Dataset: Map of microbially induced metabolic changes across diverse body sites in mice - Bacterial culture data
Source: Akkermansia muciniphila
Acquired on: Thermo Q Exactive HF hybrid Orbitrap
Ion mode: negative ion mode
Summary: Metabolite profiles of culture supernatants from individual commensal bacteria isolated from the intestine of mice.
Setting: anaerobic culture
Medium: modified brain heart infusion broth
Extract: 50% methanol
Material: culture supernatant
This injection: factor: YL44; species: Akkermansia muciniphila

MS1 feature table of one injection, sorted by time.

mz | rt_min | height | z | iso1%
254.066 | 5.33 | 1.4e4 | - | -
226.035 | 5.33 | 1.3e4 | - | -
390.165 | 5.33 | 1.3e4 | - | -
346.139 | 5.34 | 4.1e4 | 1 | 17
183.847 | 5.34 | 3.6e4 | - | -
441.234 | 5.34 | 3.4e4 | 1 | 22
404.181 | 5.34 | 1.8e4 | - | -
356.145 | 5.34 | 7.5e3 | - | -
331.103 | 5.36 | 4.4e4 | - | -
218.066 | 5.36 | 3.3e4 | - | -
356.254 | 5.36 | 2.0e4 | - | -
104.929 | 5.36 | 1.3e4 | - | -
127.928 | 5.36 | 1.0e4 | - | -
164.057 | 5.36 | 8.6e3 | - | -
102.933 | 5.37 | 2.9e4 | - | -
136.894 | 5.37 | 2.5e4 | - | -
277.154 | 5.37 | 1.7e4 | - | -
305.098 | 5.37 | 1.5e4 | - | -
148.938 | 5.37 | 1.4e4 | - | -
374.129 | 5.37 | 1.2e4 | - | -
196.921 | 5.37 | 1.2e4 | - | -
340.858 | 5.37 | 6.5e3 | - | -
438.165 | 5.38 | 2.5e4 | - | -
362.874 | 5.38 | 2.3e4 | 1 | 23
625.300 | 5.38 | 2.1e4 | 1 | 34
469.228 | 5.38 | 1.7e4 | - | -
150.916 | 5.39 | 1.0e4 | - | -
217.082 | 5.39 | 7.6e3 | - | -
144.991 | 5.39 | 7.6e3 | - | -
93.009 | 5.39 | 6.9e3 | - | -
273.108 | 5.41 | 3.4e4 | - | -
250.059 | 5.41 | 7.9e3 | - | -
415.164 | 5.41 | 7.8e3 | - | -
260.088 | 5.41 | 7.7e3 | - | -
220.082 | 5.41 | 6.8e3 | - | -
184.072 | 5.42 | 6.3e4 | 1 | 7
196.072 | 5.42 | 2.1e4 | - | -
291.097 | 5.43 | 8.9e3 | - | -
201.821 | 5.44 | 6.3e4 | - | -
155.082 | 5.44 | 4.6e4 | - | -
382.100 | 5.44 | 3.6e4 | 1 | 17
171.040 | 5.44 | 1.9e4 | - | -
345.092 | 5.44 | 1.8e4 | - | -
203.817 | 5.44 | 1.5e4 | - | -
514.192 | 5.44 | 1.5e4 | - | -
302.992 | 5.44 | 1.5e4 | - | -
350.090 | 5.44 | 1.3e4 | - | -
463.179 | 5.44 | 1.3e4 | - | -
156.872 | 5.44 | 6.9e3 | - | -
235.048 | 5.46 | 3.8e4 | - | -
484.177 | 5.46 | 3.5e4 | 1 | 23
300.996 | 5.46 | 3.2e4 | - | -
257.030 | 5.46 | 3.0e4 | - | -
200.069 | 5.46 | 2.9e4 | - | -
283.032 | 5.46 | 2.7e4 | - | -
298.996 | 5.46 | 2.6e4 | - | -
345.001 | 5.46 | 2.4e4 | - | -
262.067 | 5.46 | 2.3e4 | - | -
221.053 | 5.46 | 2.2e4 | - | -
421.132 | 5.46 | 2.0e4 | - | -
335.046 | 5.46 | 2.0e4 | - | -
306.069 | 5.46 | 1.9e4 | - | -
269.038 | 5.46 | 1.3e4 | - | -
237.045 | 5.46 | 1.2e4 | - | -
259.027 | 5.46 | 1.2e4 | - | -
161.056 | 5.46 | 9.5e3 | - | -
293.994 | 5.46 | 9.5e3 | - | -
311.085 | 5.46 | 9.3e3 | - | -
326.983 | 5.46 | 9.2e3 | - | -
322.978 | 5.46 | 7.7e3 | - | -
289.040 | 5.46 | 7.6e3 | - | -
273.001 | 5.46 | 7.6e3 | - | -
333.103 | 5.46 | 6.8e3 | - | -
379.134 | 5.46 | 6.8e3 | - | -
629.265 | 5.46 | 6.8e3 | - | -
560.234 | 5.46 | 6.7e3 | - | -
280.995 | 5.47 | 1.3e4 | - | -
200.128 | 5.47 | 1.3e4 | - | -
284.049 | 5.47 | 1.2e4 | - | -
118.050 | 5.47 | 9.9e3 | - | -
344.145 | 5.47 | 6.9e3 | - | -
176.817 | 5.48 | 6.5e4 | - | -
180.813 | 5.48 | 2.3e4 | - | -
185.845 | 5.48 | 2.1e4 | - | -
278.997 | 5.48 | 1.6e4 | - | -
199.123 | 5.48 | 1.5e4 | - | -
178.814 | 5.48 | 1.4e4 | - | -
222.764 | 5.50 | 3.0e4 | - | -
224.762 | 5.50 | 2.3e4 | - | -
328.150 | 5.50 | 2.1e4 | - | -
180.812 | 5.50 | 2.0e4 | - | -
220.766 | 5.50 | 1.3e4 | - | -
204.791 | 5.50 | 9.6e3 | - | -
171.029 | 5.50 | 6.4e3 | - | -
208.786 | 5.50 | 6.3e3 | - | -
268.752 | 5.51 | 5.2e4 | - | -
356.127 | 5.51 | 4.6e4 | 1 | 16
274.056 | 5.51 | 3.1e4 | - | -
305.080 | 5.51 | 2.8e4 | - | -
265.043 | 5.51 | 2.6e4 | - | -
